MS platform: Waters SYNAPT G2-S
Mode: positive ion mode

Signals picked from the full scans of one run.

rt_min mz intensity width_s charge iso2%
0.62 129.015 8.8e3 16 - -
0.62 268.947 6.0e3 21 - -
0.70 136.048 2.9e4 24 - -
0.70 118.086 2.2e4 17 - -
0.70 140.069 1.1e4 20 - -
0.70 164.930 9.4e3 24 - -
0.76 144.102 3.3e5 12 - -
0.76 114.066 1.3e5 17 - -
0.76 365.104 5.8e4 12 1 -
0.76 132.066 1.9e4 12 - -
0.76 141.066 8.8e3 24 - -
0.76 146.081 8.4e3 12 - -
0.76 132.077 6.9e3 29 - -
0.84 229.155 1.7e6 13 - -
0.84 166.072 1.7e5 13 - -
0.84 142.086 9.6e4 13 - -
0.84 137.046 5.0e4 17 - -
0.84 150.077 4.0e4 13 - -
0.84 145.049 3.3e4 17 - -
0.84 182.081 2.6e4 29 - -
0.84 203.139 2.1e4 13 - -
0.84 170.092 2.1e4 17 - -
0.84 217.154 2.1e4 13 - -
0.84 100.076 1.4e4 17 - -
0.84 130.050 1.1e4 37 - -
0.84 116.071 9.9e3 17 - -
0.84 184.059 7.5e3 13 - -
0.84 231.097 5.6e3 13 - -
0.84 143.118 5.6e3 17 - -
0.84 128.070 5.4e3 17 - -
0.84 126.091 5.4e3 13 - -
0.84 152.069 5.3e3 13 - -
0.84 158.128 5.1e3 32 - -
0.84 227.102 4.7e3 17 - -
0.90 199.021 2.9e4 17 - -
0.90 267.058 2.0e4 12 - -
0.90 218.138 1.8e4 12 - -
0.90 129.018 7.6e3 17 - -
0.90 230.989 6.7e3 20 - -
0.90 375.052 6.7e3 17 - -
0.90 164.920 5.4e3 20 - -
0.90 141.018 5.3e3 15 - -
0.90 142.938 4.7e3 17 - -
0.98 215.016 2.2e5 20 1 1
0.98 236.997 2.5e4 15 1 -
0.98 423.006 1.3e4 12 - -
0.98 221.092 8.6e3 12 - -
0.98 393.981 8.6e3 12 - -
0.98 175.086 8.2e3 20 - -
0.98 252.971 8.1e3 15 - -
0.98 438.978 7.5e3 15 - -
0.98 226.068 5.1e3 15 - -
0.98 313.063 4.8e3 15 - -
0.98 355.026 4.6e3 15 - -
0.98 132.987 4.5e3 12 - -
1.04 240.095 8.5e3 20 - -
1.04 201.956 4.6e3 17 - -
1.10 165.055 1.3e4 12 - -
1.10 289.054 1.1e4 15 - -
1.10 119.049 1.1e4 12 - -
1.10 312.115 7.4e3 15 - -
1.10 311.036 6.9e3 15 - -
1.10 290.134 6.6e3 15 - -
1.10 212.053 5.1e3 15 - -
1.18 344.058 2.6e4 16 1 -
1.18 204.134 2.3e4 16 - -
1.18 136.076 2.2e4 16 - -
1.18 216.032 1.8e4 13 - -
1.18 262.037 1.8e4 13 - -
1.18 182.081 1.4e4 16 - -
1.18 160.108 1.3e4 12 - -
1.18 123.044 1.1e4 16 - -
1.18 204.063 7.9e3 16 - -
1.18 139.002 7.3e3 20 - -
1.18 303.068 6.2e3 16 - -
1.18 327.080 5.0e3 13 - -
1.18 297.107 4.8e3 23 1 -
1.24 241.154 5.7e4 32 1 -
1.24 284.019 1.3e4 13 - -
1.24 319.089 1.1e4 16 1 -
1.24 256.092 9.9e3 16 - -
1.24 306.001 6.4e3 16 - -
1.32 367.149 4.8e4 16 1 4
1.32 170.092 3.3e4 16 - -
1.32 239.100 2.5e4 28 - -
1.32 136.062 1.4e4 16 - -
1.32 245.160 1.4e4 16 - -
1.32 268.103 1.3e4 16 - -
1.32 389.130 6.8e3 20 - -
1.32 247.107 5.1e3 16 - -
1.37 136.039 1.9e4 16 - -
1.37 330.059 1.1e4 12 - -
1.37 326.086 6.8e3 12 - -
1.37 154.049 5.6e3 16 - -
1.45 174.124 1.4e5 23 1 1
1.45 153.066 1.2e5 15 1 -
1.45 247.128 1.8e4 15 1 -
1.45 118.086 9.1e3 15 - -
1.45 230.102 5.2e3 15 - -
1.45 353.083 4.9e3 20 - -
1.51 276.143 5.7e4 16 1 -
1.51 182.067 3.3e4 16 - -
1.51 168.063 1.2e4 12 - -
1.51 181.050 5.3e3 12 - -
1.51 166.050 4.9e3 16 - -
1.57 343.063 2.9e4 12 - -
1.57 203.081 1.5e4 15 - -
1.57 257.113 1.3e4 15 - -
1.57 175.086 7.2e3 15 - -
1.57 199.144 5.3e3 15 - -
1.57 137.023 5.3e3 15 - -
1.57 145.049 4.5e3 15 - -
1.65 167.056 3.5e5 20 - -
1.65 260.149 1.6e5 16 1 -
1.65 183.051 5.3e4 12 1 -
1.65 124.051 4.3e4 16 - -
1.65 218.138 2.9e4 16 1 -
1.65 122.025 5.1e3 41 - -
1.71 262.164 3.9e4 12 - -
1.71 252.072 2.1e4 17 1 -
1.71 384.113 2.0e4 17 - -
1.71 150.091 6.0e3 21 - -
1.71 148.039 5.0e3 28 - -
1.79 180.088 1.5e5 13 - -
1.79 239.100 7.4e4 17 - -
1.79 297.107 1.7e4 13 - -
1.79 165.066 1.0e4 24 - -
1.79 112.076 7.6e3 17 - -
1.79 210.076 6.9e3 25 - -
1.79 157.097 6.8e3 20 - -
1.79 229.068 6.1e3 24 - -
1.79 179.118 4.9e3 21 - -
1.85 290.159 4.5e5 20 1 2
1.85 120.081 2.9e5 13 1 -
1.85 367.149 9.3e4 13 - -
1.85 288.143 4.1e4 13 - -
1.85 166.086 3.5e4 13 - -
1.85 103.054 3.2e4 13 - -
1.85 181.097 3.1e4 24 - -
1.85 118.086 2.1e4 21 - -
1.85 192.065 1.5e4 17 - -
1.85 169.097 1.4e4 17 - -
1.85 230.102 1.4e4 21 - -
1.85 182.079 1.4e4 21 - -
1.85 227.102 1.2e4 17 - -
1.85 253.116 1.1e4 17 - -
1.85 213.075 1.0e4 20 - -
1.85 353.083 9.7e3 17 - -
1.85 286.164 9.2e3 21 - -
1.85 116.071 8.8e3 42 - -
1.85 247.107 8.8e3 20 - -
1.85 137.046 8.4e3 21 - -
1.85 209.092 8.0e3 17 - -
1.85 249.084 8.0e3 13 - -
1.85 200.128 7.2e3 21 - -
1.85 226.118 7.0e3 17 - -
1.85 182.117 5.5e3 25 - -
1.85 150.055 5.4e3 17 - -
1.93 302.159 2.2e5 16 - -
1.93 121.028 9.5e4 21 - -
1.93 279.133 5.8e4 12 - -
1.93 274.164 4.2e4 16 - -
1.93 303.095 3.0e4 24 - -
1.93 197.067 2.5e4 12 - -
1.93 129.055 1.6e4 16 - -
1.93 237.123 1.4e4 16 - -
1.93 184.097 1.1e4 24 - -
1.93 213.123 9.7e3 21 - -
1.93 107.049 8.9e3 16 - -
1.93 154.050 8.1e3 12 - -
1.93 153.054 7.8e3 21 - -
1.93 223.107 7.1e3 34 - -
1.93 332.169 6.6e3 12 - -
1.93 183.077 5.2e3 12 - -
1.93 252.085 4.9e3 12 - -
1.93 211.144 4.9e3 24 - -
1.93 217.104 4.8e3 21 - -
1.93 170.081 4.5e3 12 - -
1.99 181.072 2.8e5 12 - -
1.99 304.175 1.0e5 17 - -
1.99 207.111 9.3e4 12 - -
1.99 247.129 6.0e4 29 - -
1.99 206.044 5.7e4 17 - -
1.99 275.109 4.5e4 21 - -
1.99 201.123 3.7e4 17 - -
1.99 132.044 3.0e4 17 - -
1.99 126.091 2.9e4 17 - -
1.99 130.050 2.4e4 25 - -
1.99 255.134 1.7e4 17 - -
1.99 195.112 1.5e4 29 - -
1.99 137.060 1.2e4 26 - -
1.99 178.050 1.1e4 17 - -
1.99 367.062 1.1e4 44 - -
1.99 229.118 7.9e3 21 - -
1.99 269.111 6.7e3 21 - -
1.99 155.070 6.6e3 24 - -
1.99 243.084 6.0e3 21 - -
1.99 267.132 5.3e3 21 - -
1.99 238.107 4.9e3 21 - -
1.99 172.097 4.6e3 34 - -
